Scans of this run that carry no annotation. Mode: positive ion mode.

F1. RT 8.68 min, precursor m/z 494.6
peaks = {220.9: 7, 227.0: 17, 243.3: 8, 271.9: 8, 288.9: 20, 373.2: 9, 399.2: 9, 424.9: 7, 492.5: 7, 494.6: 100}

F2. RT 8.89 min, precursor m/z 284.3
peaks = {83.1: 2, 109.1: 2, 113.1: 2, 126.3: 2, 171.1: 2, 195.1: 2, 224.5: 2, 247.7: 2, 265.6: 2, 284.3: 100}

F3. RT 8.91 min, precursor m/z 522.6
peaks = {129.0: 2, 270.3: 4, 289.2: 2, 299.0: 2, 345.8: 2, 405.9: 2, 498.6: 2, 505.4: 2, 520.6: 4, 522.6: 100}

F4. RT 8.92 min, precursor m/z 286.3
peaks = {171.2: 6, 181.1: 6, 216.9: 6, 237.0: 8, 240.2: 6, 245.9: 10, 268.3: 8, 284.0: 6, 284.3: 59, 286.3: 100}

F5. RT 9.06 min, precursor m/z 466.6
peaks = {216.0: 5, 262.9: 7, 381.3: 6, 419.3: 6, 433.7: 5, 459.4: 5, 463.0: 5, 466.3: 5, 466.5: 100, 466.8: 8}

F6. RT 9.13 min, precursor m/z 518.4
peaks = {218.1: 68, 235.1: 67, 239.9: 70, 406.2: 100, 449.1: 65, 450.8: 78, 451.8: 62, 474.5: 62, 485.8: 88, 516.4: 78}

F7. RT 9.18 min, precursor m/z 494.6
peaks = {150.0: 3, 220.9: 3, 227.0: 12, 288.9: 11, 294.9: 3, 374.7: 3, 381.3: 6, 425.3: 3, 494.6: 100, 494.9: 3}

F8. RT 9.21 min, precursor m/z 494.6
peaks = {226.9: 15, 241.3: 10, 246.9: 8, 270.3: 12, 288.9: 13, 336.9: 9, 365.3: 8, 383.2: 8, 494.4: 8, 494.6: 100}

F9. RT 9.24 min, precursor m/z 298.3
peaks = {110.6: 6, 125.1: 6, 183.1: 6, 214.2: 6, 252.9: 7, 255.3: 6, 256.3: 100, 257.3: 29, 258.2: 6, 298.3: 27}

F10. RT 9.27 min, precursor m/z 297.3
peaks = {95.1: 7, 166.3: 6, 184.9: 9, 219.2: 6, 227.0: 9, 237.6: 7, 256.2: 6, 256.3: 100, 257.3: 27, 283.6: 6}

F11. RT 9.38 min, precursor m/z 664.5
peaks = {227.0: 18, 269.0: 7, 413.9: 7, 430.9: 10, 514.8: 10, 524.8: 10, 550.0: 8, 661.4: 9, 662.4: 10, 664.4: 100}

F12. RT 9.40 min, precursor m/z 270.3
peaks = {129.1: 6, 147.0: 6, 159.0: 8, 196.0: 5, 230.2: 7, 251.2: 7, 253.2: 5, 268.3: 6, 270.3: 100, 270.3: 12}

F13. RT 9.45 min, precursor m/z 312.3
peaks = {65.8: 6, 98.1: 6, 159.0: 6, 173.2: 9, 191.8: 6, 197.1: 7, 231.1: 6, 310.3: 12, 312.3: 100, 312.7: 7}

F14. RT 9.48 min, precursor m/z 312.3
peaks = {127.3: 3, 131.9: 3, 149.1: 3, 159.7: 3, 220.1: 3, 228.0: 4, 255.2: 3, 287.0: 3, 310.3: 9, 312.3: 100}

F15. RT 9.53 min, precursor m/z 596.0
peaks = {159.0: 61, 226.9: 91, 288.9: 56, 336.8: 58, 379.9: 53, 457.8: 50, 506.6: 53, 587.4: 59, 593.5: 81, 595.9: 100}

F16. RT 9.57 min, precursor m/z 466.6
peaks = {227.3: 3, 242.3: 3, 330.9: 3, 423.2: 3, 431.9: 3, 462.7: 4, 464.4: 9, 466.3: 6, 466.5: 100, 466.8: 4}

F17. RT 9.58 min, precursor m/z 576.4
peaks = {220.9: 7, 249.1: 6, 254.1: 7, 306.9: 6, 372.2: 6, 394.8: 6, 419.3: 7, 573.9: 6, 574.4: 9, 576.4: 100}

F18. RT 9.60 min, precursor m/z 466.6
peaks = {242.3: 3, 424.0: 3, 426.2: 3, 430.3: 4, 451.3: 4, 466.3: 4, 466.3: 4, 466.4: 3, 466.5: 100, 466.8: 6}

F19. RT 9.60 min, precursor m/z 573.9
peaks = {220.9: 45, 232.1: 55, 247.2: 49, 298.9: 43, 371.2: 67, 508.2: 46, 565.9: 49, 566.9: 44, 571.4: 50, 573.9: 100}

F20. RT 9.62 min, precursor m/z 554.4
peaks = {87.9: 5, 210.6: 6, 254.1: 5, 358.8: 6, 391.3: 5, 543.9: 5, 551.9: 7, 552.4: 9, 552.6: 6, 554.4: 100}

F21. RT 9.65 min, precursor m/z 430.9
peaks = {132.1: 8, 140.0: 9, 157.0: 10, 159.0: 17, 225.0: 8, 227.0: 100, 230.9: 9, 252.9: 12, 263.7: 8, 428.3: 9}

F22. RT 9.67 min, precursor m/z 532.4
peaks = {135.1: 7, 226.9: 9, 309.2: 7, 395.2: 6, 467.8: 7, 521.4: 9, 529.9: 9, 530.4: 13, 530.5: 7, 532.4: 100}

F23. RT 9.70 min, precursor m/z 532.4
peaks = {226.9: 10, 395.2: 5, 395.7: 7, 521.4: 6, 521.9: 7, 522.4: 6, 529.8: 8, 530.4: 4, 532.4: 100, 532.7: 5}

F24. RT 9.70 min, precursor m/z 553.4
peaks = {181.0: 9, 227.0: 9, 232.2: 8, 397.3: 10, 550.6: 8, 551.3: 9, 551.4: 7, 551.6: 13, 551.9: 9, 553.4: 100}

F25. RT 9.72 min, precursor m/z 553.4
peaks = {221.1: 12, 226.1: 11, 294.9: 10, 302.2: 13, 355.3: 11, 430.9: 11, 516.5: 11, 550.6: 13, 551.3: 12, 553.4: 100}

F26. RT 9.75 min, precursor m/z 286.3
peaks = {156.9: 9, 173.2: 7, 203.1: 8, 220.9: 8, 240.2: 7, 257.2: 8, 268.3: 7, 268.6: 9, 284.3: 20, 286.3: 100}

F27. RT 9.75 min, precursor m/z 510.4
peaks = {56.2: 9, 226.9: 12, 238.9: 9, 329.2: 9, 412.1: 10, 499.9: 15, 507.9: 8, 508.6: 61, 510.3: 100, 510.6: 23}

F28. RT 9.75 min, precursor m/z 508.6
peaks = {144.1: 20, 173.1: 15, 179.1: 13, 288.9: 18, 382.2: 14, 471.8: 15, 479.4: 17, 505.4: 17, 508.6: 100, 508.8: 14}

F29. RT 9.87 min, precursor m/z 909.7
peaks = {159.0: 25, 227.0: 55, 288.9: 13, 634.9: 30, 702.9: 19, 770.8: 12, 771.8: 14, 886.3: 14, 909.7: 100, 909.8: 15}

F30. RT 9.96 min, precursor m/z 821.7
peaks = {227.0: 16, 260.9: 7, 336.9: 8, 473.2: 7, 480.9: 7, 551.8: 7, 669.4: 7, 817.5: 7, 821.5: 7, 821.6: 100}

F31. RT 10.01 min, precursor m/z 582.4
peaks = {186.9: 3, 214.2: 3, 227.0: 7, 405.0: 3, 444.9: 4, 447.9: 4, 571.4: 3, 579.9: 4, 582.4: 100, 582.8: 4}

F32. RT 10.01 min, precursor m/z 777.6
peaks = {184.9: 11, 227.0: 21, 288.9: 10, 300.9: 12, 428.7: 10, 507.8: 13, 522.6: 14, 709.4: 11, 774.9: 21, 777.6: 100}

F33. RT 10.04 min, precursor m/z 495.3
peaks = {220.9: 1, 227.0: 2, 294.9: 1, 305.0: 1, 362.9: 1, 492.5: 1, 493.3: 1, 493.6: 1, 495.3: 100, 495.6: 11}

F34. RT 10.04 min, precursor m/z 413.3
peaks = {284.8: 6, 301.1: 10, 321.2: 9, 335.2: 7, 335.9: 8, 371.2: 7, 410.5: 22, 411.5: 15, 413.2: 8, 413.3: 100}

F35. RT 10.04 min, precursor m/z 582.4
peaks = {227.0: 10, 243.2: 5, 362.9: 5, 423.0: 5, 446.9: 5, 548.4: 5, 579.3: 6, 579.6: 7, 580.4: 9, 582.4: 100}

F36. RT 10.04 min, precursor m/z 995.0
peaks = {227.0: 5, 362.9: 5, 522.6: 100, 523.6: 35, 524.6: 12, 525.6: 4, 994.9: 9}

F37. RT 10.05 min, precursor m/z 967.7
peaks = {64.9: 9, 226.9: 17, 494.6: 90, 495.3: 100, 495.6: 28, 496.3: 31, 496.6: 13, 497.3: 17, 811.7: 9, 967.6: 25}

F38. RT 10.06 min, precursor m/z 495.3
peaks = {159.0: 1, 227.0: 8, 288.9: 1, 294.9: 1, 362.9: 3, 430.9: 1, 492.5: 2, 495.2: 1, 495.3: 100, 495.6: 14}

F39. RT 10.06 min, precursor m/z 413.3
peaks = {109.1: 12, 110.1: 6, 301.1: 6, 313.4: 6, 371.1: 6, 371.2: 17, 372.2: 7, 410.5: 15, 411.5: 23, 413.3: 100}

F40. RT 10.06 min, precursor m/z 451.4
peaks = {201.2: 3, 227.0: 4, 271.9: 4, 330.8: 4, 395.0: 4, 413.3: 8, 414.3: 4, 449.4: 4, 451.2: 5, 451.4: 100}

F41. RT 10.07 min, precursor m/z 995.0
peaks = {227.0: 9, 522.3: 7, 522.6: 100, 523.6: 35, 524.6: 8, 524.8: 10, 566.9: 10, 587.8: 7, 768.3: 6, 994.9: 16}

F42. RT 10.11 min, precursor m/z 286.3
peaks = {284.3: 100, 286.3: 74}

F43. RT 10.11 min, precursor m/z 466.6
peaks = {227.0: 8, 285.8: 6, 291.1: 9, 334.8: 12, 433.3: 6, 464.2: 7, 466.2: 6, 466.3: 14, 466.5: 100, 466.8: 9}

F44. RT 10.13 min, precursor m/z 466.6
peaks = {159.0: 7, 210.1: 6, 217.8: 5, 227.0: 5, 240.3: 5, 305.6: 6, 462.2: 6, 466.3: 20, 466.5: 100, 466.8: 7}

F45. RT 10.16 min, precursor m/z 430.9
peaks = {109.1: 13, 159.0: 17, 166.8: 9, 205.0: 8, 212.0: 8, 227.0: 100, 233.1: 7, 365.1: 7, 428.5: 10, 429.3: 11}

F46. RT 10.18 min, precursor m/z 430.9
peaks = {159.0: 17, 164.2: 5, 227.0: 100, 228.0: 9, 252.9: 6, 311.3: 7, 320.9: 6, 428.2: 5, 428.7: 5, 431.3: 8}

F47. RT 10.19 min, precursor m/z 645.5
peaks = {159.0: 9, 227.0: 23, 306.9: 9, 307.2: 10, 319.1: 10, 351.2: 9, 371.2: 9, 611.9: 9, 614.9: 9, 645.5: 100}

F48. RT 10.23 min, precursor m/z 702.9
peaks = {159.0: 11, 227.0: 73, 362.9: 47, 430.9: 100, 431.9: 12, 432.9: 12, 498.9: 37, 670.0: 13, 699.0: 13, 701.4: 10}

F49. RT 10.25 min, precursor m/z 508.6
peaks = {161.9: 4, 227.0: 7, 306.9: 9, 326.1: 5, 438.6: 4, 444.0: 4, 444.9: 5, 460.2: 4, 508.4: 7, 508.6: 100}

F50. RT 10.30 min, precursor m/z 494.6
peaks = {159.0: 5, 206.6: 4, 227.0: 14, 242.3: 6, 255.5: 4, 270.3: 6, 362.9: 4, 492.7: 4, 494.3: 5, 494.6: 100}

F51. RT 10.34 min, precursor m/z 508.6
peaks = {159.0: 8, 226.9: 9, 236.2: 7, 284.3: 7, 374.9: 10, 377.5: 6, 381.8: 7, 439.2: 10, 506.5: 6, 508.6: 100}

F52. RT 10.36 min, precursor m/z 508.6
peaks = {159.0: 10, 186.9: 6, 190.9: 6, 270.3: 6, 272.3: 6, 276.8: 6, 302.0: 6, 371.2: 7, 508.6: 100, 508.6: 9}

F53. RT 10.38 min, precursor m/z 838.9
peaks = {159.0: 14, 197.9: 11, 227.0: 100, 413.3: 11, 430.9: 30, 498.9: 11, 566.9: 31, 634.9: 13, 702.9: 16, 838.8: 14}

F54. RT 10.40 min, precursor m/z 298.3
peaks = {106.7: 8, 124.1: 9, 146.1: 7, 160.5: 7, 184.9: 14, 227.9: 7, 248.0: 8, 279.7: 7, 283.1: 6, 298.3: 100}

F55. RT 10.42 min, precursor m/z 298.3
peaks = {159.0: 9, 184.9: 12, 199.1: 4, 201.6: 4, 215.0: 4, 226.9: 4, 237.2: 4, 252.9: 4, 298.3: 8, 298.3: 100}

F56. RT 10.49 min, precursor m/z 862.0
peaks = {159.0: 29, 227.0: 36, 252.9: 14, 320.9: 13, 513.1: 13, 522.6: 100, 523.6: 64, 524.6: 16, 660.8: 13, 728.8: 13}

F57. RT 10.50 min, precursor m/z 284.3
peaks = {191.1: 3, 201.0: 4, 210.1: 5, 219.0: 3, 221.0: 4, 239.2: 4, 242.0: 4, 257.0: 5, 266.3: 4, 284.3: 100}

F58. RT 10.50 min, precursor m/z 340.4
peaks = {152.9: 8, 213.6: 6, 241.1: 6, 254.9: 6, 298.0: 9, 321.3: 6, 338.3: 12, 340.2: 8, 340.2: 6, 340.4: 100}

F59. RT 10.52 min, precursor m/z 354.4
peaks = {139.7: 6, 142.8: 6, 187.2: 6, 270.3: 6, 284.3: 30, 285.3: 15, 300.3: 6, 352.4: 10, 352.4: 7, 354.4: 100}

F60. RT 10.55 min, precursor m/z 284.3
peaks = {57.5: 3, 80.5: 2, 187.1: 3, 231.2: 3, 235.7: 3, 244.9: 3, 260.6: 2, 266.3: 5, 284.2: 3, 284.3: 100}

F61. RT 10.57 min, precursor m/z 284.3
peaks = {62.1: 4, 107.9: 4, 117.0: 5, 148.9: 3, 178.0: 4, 187.7: 4, 200.9: 4, 214.6: 3, 223.2: 4, 284.3: 100}

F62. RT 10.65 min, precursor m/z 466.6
peaks = {159.0: 13, 185.9: 7, 219.1: 8, 242.3: 8, 263.1: 8, 419.3: 9, 430.9: 13, 463.3: 8, 466.3: 9, 466.5: 100}

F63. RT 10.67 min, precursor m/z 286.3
peaks = {93.4: 3, 165.5: 4, 166.0: 4, 185.6: 3, 256.8: 4, 266.3: 5, 268.3: 3, 284.3: 56, 284.3: 6, 286.3: 100}

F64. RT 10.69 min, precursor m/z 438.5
peaks = {242.3: 1, 254.9: 1, 320.9: 1, 321.9: 1, 371.2: 4, 372.2: 1, 391.2: 1, 422.9: 1, 438.2: 1, 438.5: 100}

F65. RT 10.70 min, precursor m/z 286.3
peaks = {57.5: 5, 123.6: 5, 223.1: 5, 242.9: 5, 243.1: 6, 245.9: 5, 284.3: 30, 284.3: 8, 286.3: 5, 286.3: 100}

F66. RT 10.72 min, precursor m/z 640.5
peaks = {166.4: 6, 227.0: 12, 243.9: 9, 362.9: 9, 377.0: 6, 420.8: 6, 439.1: 6, 541.5: 6, 639.0: 6, 640.4: 100}

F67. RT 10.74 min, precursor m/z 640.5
peaks = {214.2: 4, 214.7: 2, 371.2: 3, 507.1: 3, 636.4: 2, 638.0: 3, 638.5: 4, 640.4: 3, 640.4: 100, 640.6: 3}

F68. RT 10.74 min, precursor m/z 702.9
peaks = {159.0: 36, 216.9: 13, 227.0: 100, 352.9: 12, 362.9: 55, 430.9: 63, 432.9: 13, 498.9: 17, 566.9: 18, 701.4: 16}

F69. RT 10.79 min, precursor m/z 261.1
peaks = {76.9: 6, 125.8: 5, 203.0: 5, 203.1: 5, 211.4: 6, 220.1: 5, 259.0: 12, 259.1: 6, 259.2: 5, 261.1: 100}

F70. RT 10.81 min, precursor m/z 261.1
peaks = {64.5: 7, 120.7: 9, 143.3: 7, 189.0: 7, 190.9: 6, 191.0: 7, 243.1: 9, 259.1: 12, 259.3: 11, 261.1: 100}

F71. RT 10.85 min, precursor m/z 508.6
peaks = {77.5: 5, 256.3: 6, 306.9: 14, 340.3: 6, 347.8: 6, 369.1: 5, 371.2: 9, 464.5: 6, 469.0: 6, 508.6: 100}

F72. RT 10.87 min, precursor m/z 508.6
peaks = {227.0: 18, 306.9: 9, 371.2: 6, 410.3: 7, 413.3: 7, 442.7: 7, 506.6: 8, 508.3: 7, 508.4: 7, 508.6: 100}

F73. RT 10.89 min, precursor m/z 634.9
peaks = {100.1: 13, 159.0: 60, 224.1: 13, 227.0: 67, 294.9: 25, 362.9: 56, 363.9: 19, 430.9: 100, 498.9: 15, 632.4: 17}

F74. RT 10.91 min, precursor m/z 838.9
peaks = {159.0: 29, 217.1: 9, 227.0: 100, 294.9: 10, 362.9: 11, 442.9: 10, 498.9: 13, 566.9: 32, 634.9: 18, 702.9: 19}

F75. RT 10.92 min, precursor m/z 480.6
peaks = {174.9: 8, 214.2: 8, 243.9: 8, 317.1: 8, 365.2: 9, 383.5: 7, 439.6: 8, 441.3: 12, 478.4: 8, 480.5: 100}

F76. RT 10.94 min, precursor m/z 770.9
peaks = {159.0: 22, 227.0: 100, 294.9: 10, 362.9: 20, 363.9: 12, 430.9: 46, 432.9: 10, 498.9: 55, 566.9: 32, 634.9: 23}

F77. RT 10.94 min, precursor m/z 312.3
peaks = {136.0: 9, 227.0: 9, 251.8: 9, 263.8: 9, 288.9: 9, 309.9: 9, 310.1: 8, 310.3: 9, 312.2: 10, 312.3: 100}

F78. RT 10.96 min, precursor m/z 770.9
peaks = {159.0: 15, 227.0: 100, 228.0: 10, 362.9: 37, 430.9: 59, 498.9: 53, 499.9: 14, 566.9: 42, 634.9: 43, 702.9: 19}

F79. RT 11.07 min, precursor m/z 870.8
peaks = {159.0: 15, 227.0: 100, 336.9: 10, 362.9: 14, 420.8: 14, 430.9: 11, 498.9: 21, 566.9: 14, 620.9: 12, 634.9: 10}

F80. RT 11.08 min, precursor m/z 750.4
peaks = {693.3: 4, 709.4: 100, 710.4: 45, 711.4: 54, 712.4: 20}

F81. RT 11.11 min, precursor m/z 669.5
peaks = {227.0: 16, 294.9: 4, 362.9: 12, 430.9: 9, 498.9: 4, 559.6: 4, 566.9: 3, 666.5: 3, 669.5: 100, 669.6: 3}

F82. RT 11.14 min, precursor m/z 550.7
peaks = {195.1: 7, 307.1: 9, 411.0: 7, 441.2: 12, 475.3: 7, 497.3: 100, 498.3: 24, 508.5: 30, 509.5: 6, 550.6: 19}

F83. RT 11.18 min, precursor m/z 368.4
peaks = {252.9: 10, 282.3: 87, 283.3: 26, 298.3: 6, 301.2: 5, 308.3: 14, 326.3: 49, 327.3: 9, 368.4: 100, 368.4: 16}

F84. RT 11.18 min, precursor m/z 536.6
peaks = {113.1: 10, 284.3: 19, 320.2: 9, 352.8: 9, 429.0: 10, 520.5: 9, 520.6: 11, 533.5: 13, 534.6: 9, 536.6: 100}

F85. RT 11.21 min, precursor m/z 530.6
peaks = {52.0: 4, 159.0: 13, 213.8: 5, 227.0: 31, 278.2: 5, 402.5: 5, 496.3: 6, 530.4: 5, 530.4: 7, 530.5: 100}

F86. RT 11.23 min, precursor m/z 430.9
peaks = {159.0: 18, 227.0: 100, 228.0: 7, 362.9: 10}

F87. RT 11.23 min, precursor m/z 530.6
peaks = {62.1: 4, 159.0: 8, 184.0: 3, 212.5: 3, 219.6: 4, 227.0: 14, 430.9: 4, 528.6: 7, 530.4: 6, 530.5: 100}

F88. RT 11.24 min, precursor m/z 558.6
peaks = {160.0: 10, 227.0: 14, 252.9: 10, 352.9: 12, 427.3: 10, 514.5: 9, 554.9: 10, 555.9: 10, 556.5: 12, 558.6: 100}

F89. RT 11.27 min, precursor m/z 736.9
peaks = {159.0: 20, 227.0: 100, 263.1: 11, 280.2: 11, 330.2: 9, 362.9: 21, 430.9: 30, 498.9: 17, 566.9: 16, 733.5: 15}

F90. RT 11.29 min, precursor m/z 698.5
peaks = {67.9: 9, 119.2: 10, 159.0: 18, 175.2: 8, 227.0: 100, 362.9: 35, 430.9: 33, 566.9: 29, 634.9: 8, 698.5: 25}

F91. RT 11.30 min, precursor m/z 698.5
peaks = {227.0: 100, 294.9: 12, 362.9: 29, 422.9: 11, 430.9: 53, 498.9: 27, 530.5: 12, 566.9: 33, 698.5: 45, 698.6: 19}

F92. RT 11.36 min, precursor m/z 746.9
peaks = {709.4: 100, 710.4: 29, 711.4: 12}

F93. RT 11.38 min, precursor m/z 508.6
peaks = {256.2: 2, 256.3: 10, 278.3: 2, 284.3: 5, 285.3: 4, 371.2: 3, 439.1: 3, 505.5: 3, 506.5: 2, 508.5: 100}

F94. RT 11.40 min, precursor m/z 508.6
peaks = {104.5: 2, 130.1: 2, 159.5: 2, 166.1: 2, 256.3: 13, 265.1: 2, 284.3: 7, 285.3: 4, 508.5: 100, 508.8: 2}

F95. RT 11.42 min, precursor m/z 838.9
peaks = {159.0: 20, 227.0: 100, 362.9: 27, 430.9: 63, 498.9: 25, 566.9: 52, 634.9: 25, 702.9: 51, 770.8: 17, 838.8: 11}

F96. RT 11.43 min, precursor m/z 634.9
peaks = {159.0: 62, 226.6: 11, 227.0: 100, 283.3: 13, 294.9: 13, 362.9: 96, 363.9: 11, 430.9: 70, 498.9: 14, 499.9: 12}

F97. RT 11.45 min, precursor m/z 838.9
peaks = {159.0: 47, 227.0: 100, 362.9: 40, 430.9: 53, 498.9: 19, 566.9: 73, 634.9: 32, 702.9: 61, 703.9: 24, 838.6: 14}

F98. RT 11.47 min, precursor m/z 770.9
peaks = {159.0: 16, 227.0: 100, 294.9: 14, 362.9: 58, 430.9: 78, 498.9: 89, 566.9: 55, 634.9: 27, 702.9: 13, 770.9: 18}

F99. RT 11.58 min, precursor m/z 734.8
peaks = {227.0: 100, 228.0: 13, 257.0: 13, 362.9: 13, 430.9: 55, 494.6: 15, 495.6: 14, 498.9: 15, 522.6: 12, 566.9: 19}

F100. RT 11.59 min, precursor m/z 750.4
peaks = {227.0: 14, 362.9: 6, 693.3: 5, 709.4: 100, 710.4: 43, 711.4: 46, 712.4: 23, 713.4: 10, 746.8: 6, 747.9: 8}

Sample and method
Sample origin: Cyanobacteria
MS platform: maXis
Preparation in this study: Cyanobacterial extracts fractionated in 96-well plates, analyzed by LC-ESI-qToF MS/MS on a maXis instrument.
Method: LC-ESI-qToF MS/MS, maXis
Title: Cyanobacteria
